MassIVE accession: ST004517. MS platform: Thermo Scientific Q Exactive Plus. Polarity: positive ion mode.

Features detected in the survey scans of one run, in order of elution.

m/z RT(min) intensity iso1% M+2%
303.1703 11.88 1.8e6 17 -
681.3558 11.88 1.7e6 77 -
483.2523 11.88 1.5e6 29 -
295.1439 11.88 1.1e6 - -
419.1333 11.88 9.3e5 - -
415.3204 11.88 7.7e5 - -
628.8171 11.88 5.9e5 60 -
291.1702 11.88 5.6e5 - -
650.8300 11.88 5.3e5 65 -
395.2638 11.88 5.2e5 - -
672.8427 11.88 4.5e5 - -
620.3038 11.88 4.5e5 - -
703.3688 11.89 1.3e6 70 -
725.3816 11.89 1.2e6 72 -
747.3946 11.89 1.1e6 75 -
769.4069 11.89 8.6e5 69 -
406.3524 11.89 7.1e5 - -
556.2676 11.89 4.5e5 58 -
362.3262 11.90 2.6e6 - -
555.3096 11.90 9.2e5 - -
791.4203 11.90 7.4e5 75 -
592.3260 11.90 7.1e5 116 -
835.4468 11.90 6.0e5 - -
250.1777 11.90 5.8e5 - -
578.2804 11.90 5.4e5 58 -
813.4329 11.90 5.3e5 94 -
607.0020 11.92 7.9e5 - -
651.0285 11.92 7.4e5 - -
710.0641 11.92 7.0e5 - -
680.3761 11.92 6.5e5 90 -
725.0728 11.92 4.7e5 - -
296.1768 11.93 3.2e6 - -
483.3521 11.93 9.2e5 30 -
577.6514 11.93 7.2e5 - -
636.6876 11.93 7.0e5 - -
621.6777 11.93 7.0e5 110 -
647.1221 11.93 6.5e5 - -
695.0532 11.93 6.0e5 - -
724.4075 11.93 5.2e5 - -
625.1090 11.93 5.0e5 - -
614.1030 11.93 5.0e5 - -
625.3605 11.93 4.6e5 - -
562.9758 11.94 5.5e5 101 -
614.3528 11.94 5.2e5 - -
647.3743 11.94 5.0e5 - -
500.3785 11.96 3.1e6 26 -
739.0818 11.96 6.0e5 96 -
666.3737 11.96 5.6e5 - -
658.1284 11.96 5.6e5 - -
709.7291 11.96 5.1e5 - -
357.2782 11.97 3.2e6 - -
685.3727 11.97 1.0e6 - -
97.4235 11.97 7.7e5 - -
110.5213 11.97 7.6e5 - -
716.9069 11.97 7.3e5 - -
650.3649 11.97 7.1e5 - -
655.6874 11.97 7.0e5 - -
612.3318 11.97 6.9e5 - -
568.2017 11.97 6.8e5 - -
768.4299 11.97 6.6e5 163 -
313.2371 11.97 6.0e5 - -
721.4171 11.97 5.6e5 - -
611.6617 11.97 5.6e5 - -
735.4246 11.97 5.5e5 - -
656.3577 11.97 5.3e5 - -
603.3474 11.97 5.2e5 - -
827.4693 11.97 4.6e5 - -
514.3572 11.98 1.0e6 - -
669.3865 11.98 6.9e5 - -
581.3360 11.98 6.8e5 - -
679.8893 11.98 4.7e5 - -
305.2108 11.99 2.8e6 - -
260.2579 11.99 1.3e6 - -
624.8579 11.99 5.7e5 - -
700.4072 11.99 5.1e5 - -
110.5215 12.01 1.1e6 - -
99.0134 12.02 9.7e5 - -
334.2946 12.03 4.0e6 - -
338.2166 12.03 1.3e6 - -
370.2041 12.05 1.4e6 - -
221.1533 12.05 1.0e6 - -
302.2685 12.05 9.7e5 - -
135.0801 12.07 2.2e6 9 -
426.3052 12.07 1.7e6 - -
450.3781 12.07 7.6e5 - -
107.0853 12.07 6.1e5 - -
409.2789 12.07 5.5e5 - -
435.3106 12.07 4.5e5 - -
385.3094 12.08 3.2e6 27 -
479.3363 12.08 5.0e5 62 -
456.3674 12.10 3.5e6 30 -
421.3305 12.10 1.0e6 - -
544.3037 12.10 8.2e5 - -
273.1842 12.11 1.7e6 - -
302.2144 12.11 1.2e6 - -
498.3625 12.12 8.3e5 30 -
254.2475 12.12 8.1e5 - -
583.2539 12.12 5.5e5 - -
485.2670 12.14 3.4e6 28 -
297.1843 12.14 6.0e5 - -
225.1484 12.15 5.1e5 - -
300.2893 12.16 7.8e5 - -
488.2667 12.16 5.2e5 - -
207.1013 12.18 1.4e6 - -
431.3148 12.18 7.8e5 - -
111.5214 12.18 4.8e5 - -
332.3154 12.19 2.4e6 - -
375.2887 12.19 2.0e6 - -
110.5215 12.20 1.8e6 - -
461.1433 12.20 1.8e6 - -
443.1329 12.20 1.2e6 - -
371.2574 12.21 2.3e6 24 70
319.1899 12.21 2.3e6 17 -
424.3048 12.21 1.8e6 - -
718.2062 12.21 6.8e5 - -
700.5950 12.21 5.4e5 - -
718.4065 12.21 4.8e5 - -
871.4992 12.23 4.2e6 57 -
92.7328 12.23 2.8e6 - -
463.2130 12.23 2.6e6 30 -
504.2395 12.23 2.3e6 37 35
246.1211 12.23 1.7e6 - -
337.2516 12.23 1.5e6 - -
287.0908 12.23 1.4e6 - -
816.4538 12.23 9.5e5 - -
105.0696 12.23 9.3e5 - -
91.0540 12.23 9.2e5 - -
418.2115 12.23 7.8e5 - -
709.6011 12.23 7.6e5 - -
431.2758 12.23 7.3e5 - -
703.3909 12.23 6.8e5 - -
115.0944 12.23 5.4e5 - -
712.3988 12.23 5.2e5 - -
200.2369 12.24 1.9e6 - -
761.4210 12.24 9.8e5 - -
761.1715 12.24 9.2e5 - -
794.4423 12.24 7.4e5 - -
750.4153 12.24 5.8e5 - -
706.1383 12.25 9.8e5 - -
717.1444 12.25 8.7e5 - -
728.4013 12.25 8.2e5 - -
739.1587 12.25 7.1e5 - -
389.2677 12.25 6.1e5 - -
716.8932 12.25 5.0e5 102 -
256.2632 12.27 1.7e6 - -
277.1795 12.27 9.5e5 - -
695.1317 12.27 8.7e5 - -
684.3757 12.27 7.4e5 - -
706.3886 12.27 6.9e5 - -
694.8802 12.27 4.9e5 126 -
450.3203 12.27 4.6e5 - -
673.1187 12.28 9.8e5 - -
662.1118 12.28 8.6e5 - -
662.3631 12.28 8.2e5 - -
847.4546 12.28 6.5e5 - -
661.8610 12.28 6.2e5 - -
672.8676 12.28 5.7e5 131 -
876.8045 12.28 5.5e5 - -
424.2896 12.28 4.5e5 - -
818.1027 12.29 8.4e5 - -
803.0925 12.29 8.0e5 - -
409.1615 12.29 7.9e5 - -
788.4184 12.29 7.5e5 121 -
651.1055 12.29 6.7e5 - -
803.7623 12.29 6.0e5 - -
286.2737 12.29 5.7e5 - -
121.0645 12.29 5.3e5 - -
818.4375 12.29 5.1e5 - -
833.1136 12.29 4.8e5 - -
384.2195 12.29 4.5e5 - -
401.3406 12.31 1.6e6 30 -
383.3300 12.31 1.4e6 28 -
172.1692 12.31 1.2e6 - -
759.0668 12.31 8.7e5 106 -
773.7427 12.31 8.3e5 155 -
419.3511 12.31 7.2e5 - -
258.2788 12.31 6.3e5 - -
339.2677 12.32 3.0e6 - -
488.2444 12.32 2.8e6 33 -
399.3249 12.32 2.6e6 30 -
529.2709 12.32 1.5e6 - -
244.2632 12.32 1.5e6 - -
302.2683 12.32 1.2e6 - -
715.0412 12.32 1.2e6 93 -
729.7164 12.32 1.2e6 126 -
431.2759 12.32 1.1e6 - -
744.3918 12.32 1.0e6 120 -
332.3153 12.32 9.5e5 - -
247.1289 12.32 7.4e5 - -
304.2839 12.32 7.0e5 - -
381.3145 12.32 6.4e5 - -
435.3460 12.32 5.8e5 - -
111.5213 12.32 5.0e5 - -
749.0517 12.32 4.9e5 - -
417.3354 12.33 1.9e6 36 -
685.6908 12.33 1.8e6 77 -
700.3660 12.33 1.3e6 118 -
656.3405 12.33 1.1e6 91 -
671.0161 12.33 1.1e6 128 -
417.1172 12.33 8.5e5 - -
399.1066 12.33 8.4e5 - -
415.3199 12.33 6.9e5 - -
719.7010 12.33 6.2e5 84 -
734.7114 12.33 6.1e5 - -
132.1017 12.33 5.8e5 - -
359.0754 12.34 1.9e6 - -
887.4412 12.34 1.2e6 77 -
641.6655 12.34 1.0e6 97 -
909.4544 12.34 9.3e5 100 -
931.4669 12.34 8.6e5 93 -
572.3993 12.34 7.7e5 - -
953.4803 12.34 6.4e5 110 -
193.0491 12.34 6.2e5 - -
690.3506 12.34 5.7e5 - -
464.3315 12.34 5.4e5 - -
705.0257 12.34 4.9e5 146 -
558.4199 12.36 4.1e6 29 7
470.3314 12.36 3.1e6 27 -
843.4150 12.36 1.4e6 81 -
865.4275 12.36 1.2e6 87 -
612.3145 12.36 7.9e5 - -
626.9898 12.36 7.1e5 117 -
453.3052 12.36 7.0e5 - -
534.3446 12.36 6.2e5 - -
486.3443 12.36 5.8e5 - -
676.0093 12.36 5.7e5 - -
442.3181 12.36 5.4e5 - -
661.0007 12.36 5.1e5 - -
508.3574 12.36 4.7e5 - -
552.3829 12.36 4.6e5 - -
799.3888 12.37 1.8e6 94 -
821.4019 12.37 1.6e6 77 -
597.9735 12.37 5.7e5 - -
595.1435 12.38 3.8e6 35 -
733.3497 12.38 3.3e6 69 -
711.3368 12.38 3.3e6 77 -
612.1698 12.38 2.5e6 28 -
777.3758 12.38 2.3e6 88 -
755.3627 12.38 2.3e6 112 -
577.1331 12.38 1.3e6 - -
541.3930 12.38 1.1e6 31 -
214.2525 12.38 9.3e5 - -
828.3916 12.38 8.7e5 96 -
690.0885 12.38 7.3e5 - -
716.3239 12.38 7.0e5 - -
120.0805 12.38 5.6e5 - -
724.8368 12.38 5.2e5 - -
850.9068 12.38 5.2e5 - -
872.4181 12.38 4.7e5 - -
746.8483 12.38 4.5e5 78 -
324.1294 12.40 4.2e6 37 -
689.3237 12.40 3.9e6 59 -
303.1693 12.40 3.8e6 18 -
344.6427 12.40 3.7e6 39 -
615.3139 12.40 3.7e6 34 -
667.3104 12.40 3.5e6 70 -
645.2977 12.40 3.1e6 62 -
180.1015 12.40 2.1e6 - -
468.2470 12.40 1.9e6 25 -
291.1697 12.40 1.5e6 17 -
149.0230 12.40 1.0e6 - -
740.3391 12.40 1.0e6 83 -
762.3533 12.40 9.9e5 91 -
333.1348 12.40 9.4e5 45 -
806.3777 12.40 8.2e5 101 -
784.3651 12.40 7.0e5 89 -
636.7836 12.40 6.1e5 83 -
680.8102 12.40 6.0e5 - -
658.7982 12.40 5.9e5 - -
286.2734 12.40 4.9e5 - -
694.3107 12.40 4.8e5 - -
628.2708 12.40 4.8e5 - -
177.0543 12.40 4.8e5 - -
623.2845 12.41 1.8e6 60 -
470.3831 12.41 1.5e6 - -
251.1273 12.41 9.5e5 - -
718.3270 12.41 9.0e5 79 -
382.2427 12.41 7.0e5 - -
639.1693 12.42 1.7e6 36 -
656.1957 12.42 1.6e6 - -
1008.4047 12.42 1.2e6 53 -
601.2713 12.42 1.2e6 57 -
621.1591 12.42 1.0e6 - -
1052.4307 12.42 8.9e5 - -
1096.4571 12.42 8.4e5 - -
696.3130 12.42 7.9e5 89 -
652.2871 12.42 7.7e5 52 -
674.2999 12.42 7.7e5 73 -
258.2787 12.42 6.1e5 - -
700.2212 12.42 5.0e5 - -
630.2744 12.42 4.7e5 60 -
876.3263 12.44 1.5e6 40 -
832.3003 12.44 1.4e6 36 -
920.3525 12.44 1.3e6 50 -
788.2743 12.44 1.1e6 - -
964.3782 12.44 1.1e6 62 -
264.1315 12.44 6.8e5 - -
579.2583 12.44 6.7e5 79 -
346.3309 12.44 6.7e5 - -
410.2376 12.44 6.0e5 - -
358.2943 12.45 3.1e6 20 -
298.2735 12.45 1.6e6 - -
289.1792 12.45 8.0e5 - -
307.1899 12.45 5.5e5 - -
317.1741 12.46 1.0e6 - -
272.2943 12.46 9.7e5 - -
343.2626 12.48 1.5e6 - -
453.3563 12.48 1.2e6 - -
341.2582 12.48 9.3e5 - -
272.2579 12.48 6.1e5 - -
313.2366 12.48 5.3e5 - -
437.1926 12.49 2.4e6 - -
310.2735 12.49 8.6e5 - -
460.2685 12.49 7.8e5 - -
135.0800 12.49 5.3e5 - -
498.3260 12.50 5.3e5 - -
484.3468 12.51 2.5e6 25 -
467.3205 12.51 5.9e5 - -
297.2419 12.51 5.7e5 - -
315.2524 12.51 5.7e5 - -
401.3373 12.51 5.2e5 - -
396.2584 12.53 2.3e6 18 -
556.4042 12.53 1.1e6 33 -
237.2322 12.53 6.0e5 - -
286.1432 12.53 5.0e5 - -
331.0013 12.54 8.4e5 - -
130.5214 12.54 6.0e5 - -
299.2574 12.54 5.2e5 - -
98.9838 12.54 4.6e5 - -
286.3099 12.55 3.5e6 17 -
346.3308 12.55 3.0e6 25 -
327.0074 12.55 2.9e6 9 88
159.9689 12.57 1.3e6 - -
111.9681 12.57 1.2e6 - -
223.9880 12.57 1.0e6 - -
363.3362 12.57 1.0e6 - -
131.9739 12.57 8.3e5 - -
255.1950 12.57 7.7e5 - -
431.3145 12.57 7.2e5 - -
484.3624 12.57 5.8e5 - -
115.9638 12.58 1.4e6 - -
468.3152 12.58 5.2e5 32 -
390.3568 12.58 5.0e5 - -
357.2780 12.59 3.8e6 27 -
371.3259 12.59 9.5e5 - -
375.2890 12.59 6.8e5 - -
258.2787 12.59 5.9e5 - -
581.4043 12.59 5.1e5 38 -
128.9505 12.59 4.6e5 - -
255.1263 12.61 3.3e6 29 -
355.2624 12.61 2.0e6 22 -
486.2289 12.61 1.8e6 30 -
234.6130 12.61 1.5e6 - -
265.1316 12.61 1.4e6 - -
243.6184 12.61 1.1e6 - -
527.2552 12.61 5.6e5 - -
529.2556 12.61 5.4e5 - -
537.3778 12.61 5.4e5 50 -
117.9592 12.61 5.3e5 - -
559.3912 12.61 5.2e5 58 -
337.2518 12.61 5.1e5 - -
225.6078 12.61 5.1e5 - -
360.3101 12.62 2.9e6 19 -
376.2586 12.62 1.9e6 18 -
417.3354 12.62 1.2e6 32 -
316.2842 12.62 6.7e5 - -
515.3648 12.62 5.7e5 55 -
399.3249 12.62 4.6e5 - -
99.0134 12.63 2.6e6 - -
100.5097 12.63 1.9e6 - -
98.0134 12.63 1.3e6 - -
396.3101 12.63 9.2e5 - -
471.3392 12.63 7.2e5 49 -
493.3520 12.63 6.7e5 53 -
449.3259 12.63 6.2e5 45 -
312.2891 12.64 3.0e6 21 -
376.3049 12.64 2.4e6 - -
108.5173 12.64 7.7e5 - -
387.1921 12.66 9.2e5 - -
112.9665 12.66 5.4e5 - -
490.1696 12.67 2.0e6 - -
473.1431 12.67 1.5e6 - -
156.9905 12.67 1.1e6 - -
152.9946 12.67 9.4e5 - -
282.2786 12.68 2.7e6 - -
97.5142 12.68 2.7e6 - -
200.9953 12.68 1.4e6 - -
97.9686 12.68 1.2e6 - -
322.2734 12.68 8.3e5 - -
287.8883 12.68 6.5e5 - -
439.3558 12.68 5.6e5 - -
186.9806 12.68 5.2e5 - -
660.4873 12.68 5.1e5 - -
135.0792 12.70 1.7e6 - -
482.3309 12.70 6.8e5 - -
90.0082 12.70 5.1e5 - -
99.0103 12.70 4.9e5 - -
599.4349 12.71 1.7e6 27 -
700.4756 12.71 1.5e6 - -
714.4914 12.71 1.1e6 - -
